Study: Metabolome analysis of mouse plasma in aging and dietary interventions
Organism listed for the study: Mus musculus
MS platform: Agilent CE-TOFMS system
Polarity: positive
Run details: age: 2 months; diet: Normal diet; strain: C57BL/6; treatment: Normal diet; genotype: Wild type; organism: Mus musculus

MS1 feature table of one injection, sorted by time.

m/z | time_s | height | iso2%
116.996 | 1393 | 4.9e3 | -
162.995 | 1393 | 3.4e3 | -
135.027 | 1394 | 2.9e3 | -
66.024 | 1394 | 8.8e3 | -
107.072 | 1395 | 3.8e3 | -
425.213 | 1396 | 6.5e3 | -
151.088 | 1396 | 4.2e3 | -
66.230 | 1400 | 8.6e3 | -
165.059 | 1402 | 4.6e3 | -
67.280 | 1402 | 2.8e3 | -
182.033 | 1402 | 3.0e3 | -
116.996 | 1403 | 5.4e3 | -
66.160 | 1404 | 1.3e4 | -
66.005 | 1404 | 8.9e3 | -
66.399 | 1404 | 6.1e3 | -
153.035 | 1404 | 5.8e3 | -
297.239 | 1404 | 2.8e3 | -
66.945 | 1404 | 3.2e3 | -
66.028 | 1405 | 9.0e3 | -
425.213 | 1405 | 6.7e3 | -
66.498 | 1408 | 5.6e3 | -
97.211 | 1408 | 2.7e3 | -
93.052 | 1409 | 3.0e3 | -
66.794 | 1410 | 3.8e3 | -
64.980 | 1410 | 2.6e3 | -
66.559 | 1413 | 4.8e3 | -
66.587 | 1413 | 4.8e3 | -
97.171 | 1413 | 3.9e3 | -
83.149 | 1413 | 2.8e3 | -
66.394 | 1415 | 6.1e3 | -
66.029 | 1416 | 8.8e3 | -
66.822 | 1416 | 3.8e3 | -
64.017 | 1418 | 3.8e3 | -
425.219 | 1418 | 7.6e3 | -
66.512 | 1418 | 5.2e3 | -
66.870 | 1418 | 3.5e3 | -
182.033 | 1418 | 3.1e3 | -
135.025 | 1418 | 2.9e3 | -
153.030 | 1420 | 6.9e3 | -
66.024 | 1420 | 8.7e3 | -
93.052 | 1422 | 2.9e3 | -
66.926 | 1422 | 3.4e3 | -
66.160 | 1423 | 1.3e4 | -
385.299 | 1424 | 2.6e3 | -
66.230 | 1424 | 8.3e3 | -
66.992 | 1424 | 3.1e3 | -
129.034 | 1424 | 2.7e3 | -
55.037 | 1425 | 1.2e4 | -
67.025 | 1425 | 3.1e3 | -
68.998 | 1426 | 5.6e3 | -
51.106 | 1426 | 2.6e3 | -
487.359 | 1429 | 3.4e3 | -
66.277 | 1431 | 7.3e3 | -
93.049 | 1432 | 2.7e3 | -
162.991 | 1434 | 5.5e3 | -
97.172 | 1434 | 4.0e3 | -
135.027 | 1434 | 3.3e3 | -
66.230 | 1435 | 8.3e3 | -
425.213 | 1435 | 6.4e3 | -
87.081 | 1436 | 2.9e3 | -
267.228 | 1436 | 3.1e3 | -
151.095 | 1438 | 4.0e3 | -
66.813 | 1439 | 3.8e3 | -
66.837 | 1440 | 3.8e3 | -
425.220 | 1441 | 6.6e3 | -
107.072 | 1441 | 4.0e3 | -
66.936 | 1441 | 3.5e3 | -
93.052 | 1441 | 2.8e3 | -
67.021 | 1442 | 3.3e3 | -
66.024 | 1442 | 8.9e3 | -
66.277 | 1442 | 7.4e3 | -
65.939 | 1443 | 1.0e4 | -
135.027 | 1443 | 3.2e3 | -
116.996 | 1444 | 5.2e3 | -
65.911 | 1444 | 1.0e4 | -
66.761 | 1444 | 4.1e3 | -
162.995 | 1447 | 3.3e3 | -
64.975 | 1448 | 2.7e3 | -
425.213 | 1450 | 6.3e3 | -
487.367 | 1450 | 2.9e3 | -
66.568 | 1450 | 4.7e3 | -
83.149 | 1452 | 2.8e3 | -
97.171 | 1453 | 4.9e3 | -
164.984 | 1453 | 2.6e3 | -
116.996 | 1454 | 5.2e3 | -
68.023 | 1455 | 3.8e3 | -
162.995 | 1455 | 3.8e3 | -
107.069 | 1455 | 3.7e3 | -
165.063 | 1456 | 4.9e3 | -
66.446 | 1456 | 5.6e3 | -
66.615 | 1456 | 4.4e3 | -
66.644 | 1458 | 4.6e3 | -
67.172 | 1458 | 3.5e3 | -
162.990 | 1459 | 3.9e3 | -
151.088 | 1460 | 4.1e3 | -
165.059 | 1460 | 4.2e3 | -
65.790 | 1461 | 1.3e4 | -
66.347 | 1461 | 6.7e3 | -
68.017 | 1461 | 3.9e3 | -
162.995 | 1462 | 3.8e3 | -
457.353 | 1462 | 3.2e3 | -
93.051 | 1464 | 2.9e3 | -
66.540 | 1465 | 5.3e3 | -
83.149 | 1466 | 2.8e3 | -
66.643 | 1466 | 4.4e3 | -
65.818 | 1467 | 1.2e4 | -
68.071 | 1468 | 2.7e3 | -
67.171 | 1468 | 3.4e3 | -
297.245 | 1468 | 2.7e3 | -
66.888 | 1469 | 3.4e3 | -
135.027 | 1470 | 3.0e3 | -
68.067 | 1470 | 2.8e3 | -
153.030 | 1471 | 6.8e3 | -
68.021 | 1472 | 4.1e3 | -
107.069 | 1473 | 3.6e3 | -
67.271 | 1473 | 2.8e3 | -
164.984 | 1473 | 2.6e3 | -
66.418 | 1474 | 5.9e3 | -
66.818 | 1474 | 3.8e3 | -
66.160 | 1475 | 1.3e4 | -
67.162 | 1476 | 3.5e3 | -
67.025 | 1476 | 3.1e3 | -
66.629 | 1477 | 4.5e3 | -
67.247 | 1477 | 2.8e3 | -
97.211 | 1478 | 2.6e3 | -
65.949 | 1480 | 9.6e3 | -
66.024 | 1482 | 9.0e3 | -
116.986 | 1484 | 4.8e3 | -
153.035 | 1484 | 6.3e3 | -
68.998 | 1485 | 5.6e3 | -
182.033 | 1485 | 3.0e3 | -
65.986 | 1486 | 8.8e3 | -
297.238 | 1486 | 2.9e3 | -
66.160 | 1488 | 1.3e4 | -
67.026 | 1490 | 3.3e3 | -
66.314 | 1492 | 6.9e3 | -
134.997 | 1492 | 6.3e3 | -
162.990 | 1492 | 4.5e3 | -
151.095 | 1492 | 4.4e3 | -
93.051 | 1492 | 2.7e3 | -
65.836 | 1494 | 1.2e4 | -
153.030 | 1494 | 6.5e3 | -
66.954 | 1494 | 3.3e3 | -
179.028 | 1494 | 2.6e3 | -
66.530 | 1496 | 4.9e3 | -
87.080 | 1496 | 2.9e3 | -
135.002 | 1496 | 5.3e3 | -
311.260 | 1496 | 4.2e3 | -
66.898 | 1496 | 3.4e3 | -
67.025 | 1498 | 3.3e3 | -
68.017 | 1499 | 4.2e3 | -
182.032 | 1500 | 3.1e3 | -
68.071 | 1500 | 2.8e3 | -
83.149 | 1502 | 2.8e3 | -
66.766 | 1502 | 3.7e3 | -
66.230 | 1503 | 8.0e3 | -
64.979 | 1503 | 2.7e3 | -
97.202 | 1503 | 2.6e3 | -
116.996 | 1504 | 6.5e3 | -
66.709 | 1504 | 4.2e3 | -
151.095 | 1504 | 4.0e3 | -
135.027 | 1504 | 2.9e3 | -
66.813 | 1505 | 3.6e3 | -
66.181 | 1506 | 1.3e4 | -
65.902 | 1506 | 1.0e4 | -
84.077 | 1506 | 2.6e3 | -
66.160 | 1506 | 1.3e4 | -
107.072 | 1506 | 3.9e3 | -
129.034 | 1506 | 2.6e3 | -
267.234 | 1507 | 2.6e3 | -
182.033 | 1508 | 3.2e3 | -
67.237 | 1508 | 2.9e3 | -
385.291 | 1509 | 2.6e3 | -
51.106 | 1509 | 2.6e3 | -
68.997 | 1510 | 5.3e3 | -
93.049 | 1510 | 3.3e3 | -
66.333 | 1511 | 6.5e3 | -
162.990 | 1511 | 4.7e3 | -
135.002 | 1512 | 6.6e3 | -
297.245 | 1514 | 2.8e3 | -
66.324 | 1517 | 7.1e3 | -
182.038 | 1518 | 2.6e3 | -
311.254 | 1520 | 4.9e3 | -
67.181 | 1520 | 3.4e3 | -
66.408 | 1522 | 5.9e3 | -
97.211 | 1522 | 2.6e3 | -
66.361 | 1522 | 6.3e3 | -
68.023 | 1523 | 4.0e3 | -
55.037 | 1524 | 1.1e4 | -
68.997 | 1524 | 5.6e3 | -
135.023 | 1524 | 2.8e3 | -
64.017 | 1525 | 3.7e3 | -
182.033 | 1525 | 3.2e3 | -
66.611 | 1526 | 4.6e3 | -
93.052 | 1528 | 2.8e3 | -
87.079 | 1528 | 2.6e3 | -
297.239 | 1532 | 3.0e3 | -
165.063 | 1532 | 5.1e3 | -
135.027 | 1532 | 3.1e3 | -
66.230 | 1534 | 9.8e3 | -
